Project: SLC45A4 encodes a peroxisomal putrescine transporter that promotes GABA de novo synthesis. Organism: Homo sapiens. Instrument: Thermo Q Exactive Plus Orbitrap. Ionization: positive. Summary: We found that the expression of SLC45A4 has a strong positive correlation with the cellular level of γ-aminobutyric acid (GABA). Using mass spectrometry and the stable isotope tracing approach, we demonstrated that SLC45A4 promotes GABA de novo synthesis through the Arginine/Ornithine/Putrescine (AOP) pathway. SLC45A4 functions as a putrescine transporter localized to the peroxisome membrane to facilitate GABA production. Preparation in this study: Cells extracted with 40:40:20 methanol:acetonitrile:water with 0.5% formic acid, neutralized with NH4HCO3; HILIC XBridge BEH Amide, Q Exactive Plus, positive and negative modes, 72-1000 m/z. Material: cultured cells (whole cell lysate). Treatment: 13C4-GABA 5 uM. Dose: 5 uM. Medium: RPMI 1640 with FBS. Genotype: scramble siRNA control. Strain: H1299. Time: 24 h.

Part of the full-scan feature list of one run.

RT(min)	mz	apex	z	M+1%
11.16	583.977	3.9e4	-	-
11.16	555.977	3.4e4	-	-
11.17	464.018	1.4e5	-	-
11.17	366.040	1.0e5	-	-
11.17	479.981	3.6e4	-	-
11.20	401.206	1.1e5	-	-
11.21	445.382	3.5e4	-	-
11.28	183.974	4.1e4	-	-
11.32	256.889	5.8e4	-	-
11.33	177.957	7.1e4	-	-
11.34	236.944	5.0e4	-	-
11.34	243.983	4.9e4	-	-
11.35	316.910	3.5e4	-	-
11.36	338.892	1.3e5	-	-
11.37	398.830	4.0e4	-	-
11.40	360.874	7.6e4	-	-
11.42	382.865	9.7e4	-	-
11.43	340.883	3.3e4	-	-
11.48	151.168	6.0e4	-	-
11.51	337.898	4.0e4	-	-
11.52	404.025	5.6e4	-	-
11.52	649.943	3.9e4	-	-
11.52	132.140	3.7e4	-	-
11.52	567.930	3.8e4	-	-
11.54	529.985	2.6e5	1	12
11.54	525.029	4.2e4	-	-
11.56	551.967	7.9e4	-	-
11.58	179.155	2.1e5	-	-
11.58	181.167	5.6e4	-	-
11.59	586.975	4.0e4	-	-
11.60	146.980	8.3e4	-	-
11.60	135.140	4.2e4	-	-
11.68	193.122	8.2e4	-	-
11.70	180.109	4.5e4	-	-
11.72	164.056	3.2e4	-	-
11.75	117.114	3.6e4	-	-
11.77	335.180	4.8e4	-	-
11.79	444.031	5.6e4	-	-
11.79	297.114	4.2e4	-	-
11.80	326.013	1.2e5	-	-
11.82	242.126	4.3e4	-	-
11.84	313.088	1.3e5	-	-
11.84	262.050	3.8e4	-	-
11.84	271.107	3.7e4	-	-
11.87	192.123	2.1e5	-	-
11.87	335.070	1.2e5	-	-
11.87	186.077	4.9e4	-	-
11.88	202.143	3.8e4	-	-
11.89	282.041	5.0e4	-	-
11.89	364.044	4.4e4	-	-
11.90	304.031	1.2e5	-	-
11.90	128.174	6.3e4	-	-
11.91	357.052	4.2e4	-	-
11.93	373.100	4.2e4	-	-
11.93	376.195	3.7e4	-	-
11.94	195.133	4.7e4	-	-
11.95	102.092	3.1e5	-	-
11.95	411.056	4.0e4	-	-
11.95	228.037	6.7e4	-	-
11.95	291.097	4.7e4	-	-
11.95	288.058	3.7e4	-	-
11.96	347.995	4.0e4	-	-
11.97	111.148	2.9e5	-	-
11.97	176.116	7.6e4	-	-
11.97	197.100	6.5e4	-	-
11.97	119.118	7.4e4	-	-
11.97	237.093	6.6e4	-	-
12.00	127.143	1.2e5	-	-
12.00	129.113	9.4e4	-	-
12.02	112.087	1.0e5	-	-
12.04	118.086	2.8e5	-	-
12.04	310.040	3.4e4	-	-
12.04	173.103	3.3e4	-	-
12.06	401.999	3.4e4	-	-
12.14	127.098	1.8e5	-	-
12.22	502.001	1.3e5	-	-
12.24	506.957	5.1e4	-	-
12.25	484.975	5.0e4	-	-
12.44	138.128	1.3e5	-	-
12.47	161.116	3.7e4	-	-
12.49	121.102	5.3e4	-	-
12.51	133.097	2.3e5	-	-
12.51	121.124	1.4e5	-	-
12.52	76.103	5.2e4	-	-
12.57	140.138	7.1e4	-	-
12.63	173.078	3.8e4	-	-
12.63	91.114	5.1e4	-	-
12.72	613.158	4.0e4	-	-
12.74	130.086	7.0e4	-	-
12.74	177.145	3.6e4	-	-
12.74	156.166	4.1e4	-	-
12.74	136.121	3.6e4	-	-
12.75	92.131	9.9e4	-	-
12.76	147.113	1.3e5	-	-
12.76	110.142	6.5e4	-	-
12.77	138.136	7.7e4	-	-
12.78	483.991	8.0e4	-	-
12.78	284.959	3.9e4	-	-
12.79	239.665	3.6e4	-	-
12.82	84.081	4.5e4	-	-
